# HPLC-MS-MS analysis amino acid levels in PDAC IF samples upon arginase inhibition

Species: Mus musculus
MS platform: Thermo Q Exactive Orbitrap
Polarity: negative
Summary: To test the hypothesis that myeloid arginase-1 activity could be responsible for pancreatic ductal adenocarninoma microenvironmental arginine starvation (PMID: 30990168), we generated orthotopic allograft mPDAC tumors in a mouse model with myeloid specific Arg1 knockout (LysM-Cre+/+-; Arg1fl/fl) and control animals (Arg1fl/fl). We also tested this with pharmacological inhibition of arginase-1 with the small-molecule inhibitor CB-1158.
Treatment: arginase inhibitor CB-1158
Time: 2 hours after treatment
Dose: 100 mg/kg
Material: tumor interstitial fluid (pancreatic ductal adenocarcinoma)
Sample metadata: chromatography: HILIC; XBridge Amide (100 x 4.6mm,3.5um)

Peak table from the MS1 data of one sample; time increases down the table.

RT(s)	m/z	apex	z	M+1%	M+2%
262	89.0219	7.5e4	-	-	-
262	100.9336	7.3e4	-	-	-
262	115.9208	5.4e4	-	-	-
262	89.0560	4.6e4	-	-	-
262	91.0506	4.0e4	-	-	-
262	135.0759	3.8e4	-	-	-
262	89.0474	3.6e4	-	-	-
262	126.9440	3.6e4	-	-	-
262	193.0871	3.4e4	-	-	-
262	141.0624	3.2e4	-	-	-
262	167.9319	3.1e4	-	-	-
262	157.0634	3.0e4	-	-	-
262	200.0234	2.8e4	-	-	-
262	157.0440	2.3e4	-	-	-
262	197.9633	2.3e4	-	-	-
263	130.9442	1.7e5	-	-	-
263	156.9978	9.5e4	-	-	-
263	141.0217	6.4e4	-	-	-
263	125.9000	4.2e4	-	-	-
263	129.0609	3.4e4	-	-	-
263	249.0074	3.4e4	-	-	-
263	129.0508	3.1e4	-	-	-
263	89.0481	2.8e4	-	-	-
263	112.9994	2.5e4	-	-	-
263	128.0531	2.4e4	-	-	-
263	142.9987	2.0e4	-	-	-
265	360.7150	1.4e5	-	-	-
265	362.7148	1.3e5	-	-	-
265	155.8743	1.0e5	-	-	-
265	157.8720	5.0e4	-	-	-
265	178.8806	4.4e4	-	-	-
265	126.8524	3.4e4	-	-	-
265	88.9936	3.1e4	-	-	-
265	152.0355	1.9e4	-	-	-
266	211.0587	8.5e4	-	-	-
266	190.9487	7.9e4	-	-	-
266	235.9537	7.0e4	-	-	-
266	227.0329	6.5e4	-	-	-
266	267.0278	5.6e4	-	-	-
266	114.9363	5.3e4	-	-	-
266	160.8421	3.1e4	-	-	-
266	320.9974	2.8e4	-	-	-
266	180.0668	2.8e4	-	-	-
266	249.8078	2.6e4	-	-	-
266	228.9934	2.6e4	-	-	-
266	162.8392	2.5e4	-	-	-
266	119.0395	2.4e4	-	-	-
268	188.9517	1.2e5	-	-	-
268	181.0508	7.1e4	-	-	-
268	414.2137	5.4e4	-	-	-
268	247.8098	5.3e4	-	-	-
268	110.0248	4.7e4	-	-	-
268	186.1137	2.6e4	-	-	-
268	333.2078	2.5e4	-	-	-
269	171.0776	3.8e4	-	-	-
269	214.0334	2.8e4	-	-	-
271	231.9922	1.2e5	-	-	-
271	202.0511	6.4e4	-	-	-
271	178.0511	2.7e4	-	-	-
271	209.0820	2.7e4	-	-	-
271	170.8335	2.4e4	-	-	-
272	126.9013	8.6e4	-	-	-
272	141.0125	7.5e4	-	-	-
272	143.0356	3.3e4	-	-	-
272	140.9551	3.1e4	-	-	-
273	383.2443	8.5e4	-	-	-
273	89.0276	5.2e4	-	-	-
273	287.0022	5.2e4	-	-	-
273	163.8405	4.1e4	-	-	-
273	165.8375	4.0e4	-	-	-
273	117.0459	2.0e4	-	-	-
273	151.0515	1.9e4	-	-	-
275	82.0302	9.0e4	-	-	-
275	211.8828	3.3e4	-	-	-
276	259.8132	1.5e5	-	-	-
276	118.0299	1.1e5	-	-	-
276	114.9362	5.9e4	-	-	-
278	215.8378	4.3e4	-	-	-
278	326.1108	3.7e4	-	-	-
278	147.9630	1.9e4	-	-	-
279	255.8221	3.4e4	-	-	-
279	160.9077	2.7e4	-	-	-
279	66.0112	2.4e4	-	-	-
281	130.9923	7.4e4	-	-	-
281	182.9302	4.9e4	-	-	-
281	189.8615	4.8e4	-	-	-
281	226.8303	4.6e4	-	-	-
281	111.9614	4.4e4	-	-	-
281	257.8194	4.0e4	-	-	-
281	60.0198	3.9e4	-	-	-
281	218.8766	2.4e4	-	-	-
282	224.8036	1.7e5	-	-	-
282	316.7395	1.5e5	-	-	-
282	261.8128	1.4e5	-	-	-
282	226.8013	1.4e5	-	-	-
282	318.7375	6.6e4	-	-	-
282	175.0249	5.8e4	-	-	-
282	353.0737	5.7e4	-	-	-
282	228.7987	2.8e4	-	-	-
282	255.2190	2.6e4	-	-	-
282	119.0316	2.1e4	-	-	-
282	192.8564	2.1e4	-	-	-
284	183.0494	3.7e4	-	-	-
284	190.8595	3.1e4	-	-	-
284	184.9274	2.6e4	-	-	-
284	104.0353	2.4e4	-	-	-
284	466.1704	2.0e4	-	-	-
285	303.0724	1.9e5	1	15	-
285	288.1565	1.3e5	-	-	-
285	487.3060	9.7e4	1	28	38
285	401.2413	8.5e4	-	-	-
285	125.9003	6.3e4	-	-	-
285	169.8773	3.4e4	-	-	-
285	256.9706	3.2e4	-	-	-
285	152.0354	2.3e4	-	-	-
290	262.1409	3.3e4	-	-	-
291	374.2217	6.9e4	-	-	-
291	60.0198	4.1e4	-	-	-
291	236.9530	2.4e4	-	-	-
292	158.9392	5.1e5	-	-	-
292	171.8317	7.4e4	-	-	-
292	136.8988	4.4e4	-	-	-
292	97.0406	4.0e4	-	-	-
292	160.0405	2.0e4	-	-	-
294	91.0303	3.7e5	-	-	-
294	197.8080	2.3e5	-	-	-
294	195.8109	1.8e5	-	-	-
294	92.0256	1.6e5	-	-	-
294	248.9733	1.6e5	-	-	-
294	167.8369	1.3e5	-	-	-
294	167.8777	1.0e5	-	-	-
294	106.0410	7.0e4	-	-	-
294	109.0044	5.8e4	-	-	-
294	130.0415	2.8e4	-	-	-
294	201.8021	2.5e4	-	-	-
294	180.0378	1.9e4	-	-	-
295	169.8341	1.4e5	-	-	-
295	199.8051	1.0e5	-	-	-
295	105.9604	4.9e4	-	-	-
295	284.9923	2.1e4	-	-	-
297	134.8999	4.2e4	-	-	-
297	210.9908	3.2e4	-	-	-
297	158.1269	2.3e4	-	-	-
297	150.0020	2.3e4	-	-	-
298	110.9758	1.8e5	-	-	-
298	156.9978	7.4e4	-	-	-
298	134.8891	4.6e4	-	-	-
298	60.0197	4.4e4	-	-	-
298	136.8987	3.8e4	-	-	-
298	267.1966	3.3e4	-	-	-
298	119.0395	2.4e4	-	-	-
298	255.2470	2.2e4	-	-	-
298	159.0857	2.1e4	-	-	-
300	61.9899	5.5e4	-	-	-
300	156.9447	2.6e4	-	-	-
301	209.9491	8.0e5	1	11	16
301	243.8994	2.0e5	-	-	-
301	225.9268	8.6e4	-	-	-
301	169.8777	8.2e4	-	-	-
301	63.9925	7.0e4	-	-	-
301	138.8902	5.3e4	-	-	-
301	124.9841	3.5e4	-	-	-
301	61.9702	3.5e4	-	-	-
301	61.9750	3.4e4	-	-	-
301	191.8584	2.8e4	-	-	-
301	218.8765	2.8e4	-	-	-
301	120.0568	2.7e4	-	-	-
301	120.0316	2.4e4	-	-	-
301	66.0116	2.4e4	-	-	-
301	173.8290	2.2e4	-	-	-
301	237.0020	2.0e4	-	-	-
301	147.9631	1.9e4	-	-	-
303	135.8949	8.1e5	-	-	-
303	132.9003	3.6e5	-	-	-
303	132.8680	3.0e5	-	-	-
303	161.9137	8.3e4	-	-	-
303	245.8948	8.1e4	-	-	-
303	164.9381	6.0e4	-	-	-
303	187.0401	5.3e4	-	-	-
303	96.0092	5.2e4	-	-	-
303	216.8805	4.7e4	-	-	-
303	254.0154	4.1e4	-	-	-
303	146.0249	4.0e4	-	-	-
303	148.9703	3.7e4	-	-	-
303	62.9853	3.4e4	-	-	-
303	263.8912	3.0e4	-	-	-
303	364.8433	2.6e4	-	-	-
303	183.0493	2.4e4	-	-	-
303	117.0459	2.3e4	-	-	-
303	154.8689	2.0e4	-	-	-
304	162.9400	8.1e5	-	-	-
304	159.9654	2.5e5	-	-	-
304	137.8919	2.4e5	-	-	-
304	155.8658	1.0e5	-	-	-
304	263.0159	5.4e4	-	-	-
304	62.0063	3.4e4	-	-	-
304	308.9113	2.4e4	-	-	-
304	337.8242	2.4e4	-	-	-
304	198.9079	2.2e4	-	-	-
306	160.9115	2.7e5	-	-	-
